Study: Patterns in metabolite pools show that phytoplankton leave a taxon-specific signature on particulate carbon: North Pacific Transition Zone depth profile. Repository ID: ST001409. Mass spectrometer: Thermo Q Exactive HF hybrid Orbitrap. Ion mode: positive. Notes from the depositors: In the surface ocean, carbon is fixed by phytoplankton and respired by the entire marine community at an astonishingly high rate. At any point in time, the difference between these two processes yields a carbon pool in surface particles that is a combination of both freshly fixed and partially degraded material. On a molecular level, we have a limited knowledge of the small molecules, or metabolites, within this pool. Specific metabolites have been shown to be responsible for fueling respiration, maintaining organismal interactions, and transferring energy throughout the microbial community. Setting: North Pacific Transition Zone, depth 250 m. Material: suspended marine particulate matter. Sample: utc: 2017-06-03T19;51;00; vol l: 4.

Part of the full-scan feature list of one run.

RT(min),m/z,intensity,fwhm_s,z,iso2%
9.26,184.108,3.0e4,19,-,-
9.26,112.062,2.9e4,29,-,-
9.27,192.062,1.1e5,41,-,-
9.27,405.200,4.7e4,20,-,-
9.27,509.894,4.5e4,43,-,-
9.27,86.097,4.5e4,118,-,-
9.27,100.059,3.1e4,32,-,-
9.27,149.071,3.1e4,21,-,-
9.27,624.029,3.0e4,11,-,-
9.27,159.113,2.9e4,20,-,-
9.27,133.076,2.7e4,18,-,-
9.29,159.076,3.7e4,23,-,-
9.29,177.077,3.0e4,19,-,-
9.29,153.091,2.9e4,11,-,-
9.31,173.092,5.1e4,41,-,-
9.31,147.978,4.8e4,14,-,-
9.31,227.525,4.0e4,33,-,-
9.31,153.074,3.6e4,27,-,-
9.31,216.085,3.0e4,26,-,-
9.32,198.089,1.1e5,16,-,-
9.32,322.848,9.0e4,11,-,-
9.32,192.888,7.7e4,13,-,-
9.32,235.081,6.2e4,25,-,-
9.32,194.887,6.2e4,12,-,-
9.32,326.844,5.3e4,12,-,-
9.32,312.910,4.9e4,15,-,-
9.32,153.033,4.3e4,33,-,-
9.32,64.065,4.0e4,32,-,-
9.32,115.095,3.8e4,139,-,-
9.32,146.092,3.8e4,29,-,-
9.32,167.013,3.8e4,23,-,-
9.32,204.124,3.7e4,84,-,-
9.32,417.897,3.5e4,13,-,-
9.32,179.118,3.4e4,16,-,-
9.32,113.046,2.8e4,8,-,-
9.34,130.967,1.2e5,15,-,-
9.34,444.867,9.6e4,11,-,-
9.34,145.979,9.4e4,18,-,-
9.34,132.965,8.5e4,10,-,-
9.34,355.017,6.6e4,17,-,-
9.34,300.192,4.9e4,18,-,-
9.34,337.971,4.5e4,10,-,-
9.34,184.133,4.2e4,23,-,-
9.34,166.083,3.8e4,14,-,-
9.34,309.041,3.7e4,7,-,-
9.34,131.163,3.6e4,88,-,-
9.34,155.118,3.6e4,8,-,-
9.34,154.086,3.6e4,70,-,-
9.34,126.895,3.4e4,13,-,-
9.34,445.274,3.3e4,14,-,-
9.34,335.973,3.0e4,6,-,-
9.35,181.031,1.1e5,17,-,-
9.35,442.869,9.8e4,13,-,-
9.35,324.846,9.6e4,13,-,-
9.35,187.108,9.3e4,50,-,-
9.35,221.897,5.6e4,12,-,-
9.35,166.071,4.8e4,47,-,-
9.35,458.883,3.6e4,8,-,-
9.35,456.885,3.5e4,10,-,-
9.35,204.982,3.2e4,9,-,-
9.35,234.912,2.9e4,7,-,-
9.35,130.106,2.7e4,35,-,-
9.37,105.954,9.4e4,21,-,-
9.37,82.014,8.1e4,41,-,-
9.37,195.121,7.7e4,105,-,-
9.37,179.054,7.4e4,21,-,-
9.37,357.015,7.1e4,18,-,-
9.37,219.899,6.9e4,13,-,-
9.37,272.970,3.7e4,30,-,-
9.37,220.119,3.5e4,20,-,-
9.37,165.063,3.3e4,11,-,-
9.37,313.000,3.2e4,7,-,-
9.37,188.958,2.8e4,9,-,-
9.37,207.073,2.7e4,6,-,-
9.37,313.996,2.6e4,6,-,-
9.37,288.145,2.5e4,4,-,-
9.38,373.094,1.5e5,23,-,-
9.38,165.009,6.8e4,12,-,-
9.38,291.069,4.9e4,21,-,-
9.38,439.211,3.9e4,42,-,-
9.38,155.107,2.8e4,27,-,-
9.40,444.271,1.2e5,16,-,-
9.40,315.158,6.0e4,15,-,-
9.40,274.057,5.4e4,7,-,-
9.40,229.118,5.2e4,23,-,-
9.40,279.159,5.1e4,64,-,-
9.40,143.067,4.2e4,17,-,-
9.40,445.151,4.2e4,16,-,-
9.40,199.042,3.6e4,12,-,-
9.40,183.028,3.2e4,6,-,-
9.40,156.113,3.0e4,13,-,-
9.41,182.094,1.4e5,19,-,-
9.41,354.940,8.4e4,14,-,-
9.41,152.036,3.3e4,14,-,-
9.43,445.167,8.4e4,16,-,-
9.43,152.074,7.8e4,16,-,-
9.43,63.058,6.3e4,27,-,-
9.43,212.895,5.9e4,28,-,-
9.43,250.051,5.9e4,16,-,-
9.43,121.040,5.0e4,12,-,-
